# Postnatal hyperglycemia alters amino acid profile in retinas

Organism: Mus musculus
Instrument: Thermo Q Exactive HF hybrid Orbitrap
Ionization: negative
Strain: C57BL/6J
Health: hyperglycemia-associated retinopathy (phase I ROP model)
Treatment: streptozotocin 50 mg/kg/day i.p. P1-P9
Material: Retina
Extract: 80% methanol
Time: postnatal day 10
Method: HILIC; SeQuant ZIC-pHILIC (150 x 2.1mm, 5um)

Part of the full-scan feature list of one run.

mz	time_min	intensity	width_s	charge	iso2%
249.0487	5.29	6.9e4	19	-	-
263.0436	5.29	5.1e4	19	-	-
311.0494	5.29	4.1e4	20	-	-
147.0665	5.31	1.2e5	66	-	-
121.0283	5.31	3.8e4	57	-	-
135.0301	5.31	2.9e4	21	-	-
227.1394	5.31	2.2e4	43	-	-
210.0433	5.33	9.2e4	21	-	-
158.0270	5.33	2.7e4	24	-	-
165.9780	5.38	3.0e4	9	-	-
217.1073	5.38	3.0e4	31	-	-
114.0674	5.40	3.1e4	36	-	-
229.1438	5.45	4.7e4	38	-	-
206.0096	5.48	8.4e4	21	-	-
271.9820	5.48	3.2e4	21	-	-
339.9828	5.50	8.8e4	19	1	-
252.0873	5.50	8.3e4	23	-	-
249.9997	5.50	5.7e4	17	-	-
136.9902	5.52	4.9e4	15	-	-
355.0248	5.52	4.4e4	12	-	-
311.9745	5.52	3.6e4	18	-	-
167.0162	5.52	2.8e4	17	-	-
111.0398	5.52	2.6e4	21	-	-
292.1399	5.52	2.5e4	22	-	-
340.0340	5.52	1.8e4	19	-	-
165.9788	5.56	3.9e4	12	-	-
151.0114	5.59	6.5e4	15	-	-
106.0204	5.59	4.3e4	11	-	-
135.0300	5.59	2.6e4	7	-	-
184.0620	5.61	4.8e4	31	-	-
161.0822	5.61	4.2e4	67	-	-
172.9934	5.63	2.9e4	16	-	-
162.0220	5.66	7.8e4	21	1	-
192.0327	5.66	3.7e4	29	-	-
128.9407	5.66	3.6e4	15	-	-
94.9631	5.66	1.7e4	11	-	-
111.0076	5.68	2.9e4	80	-	-
103.0197	5.72	2.8e4	10	-	-
194.9390	5.72	2.3e4	60	-	-
187.1078	5.72	2.0e4	29	-	-
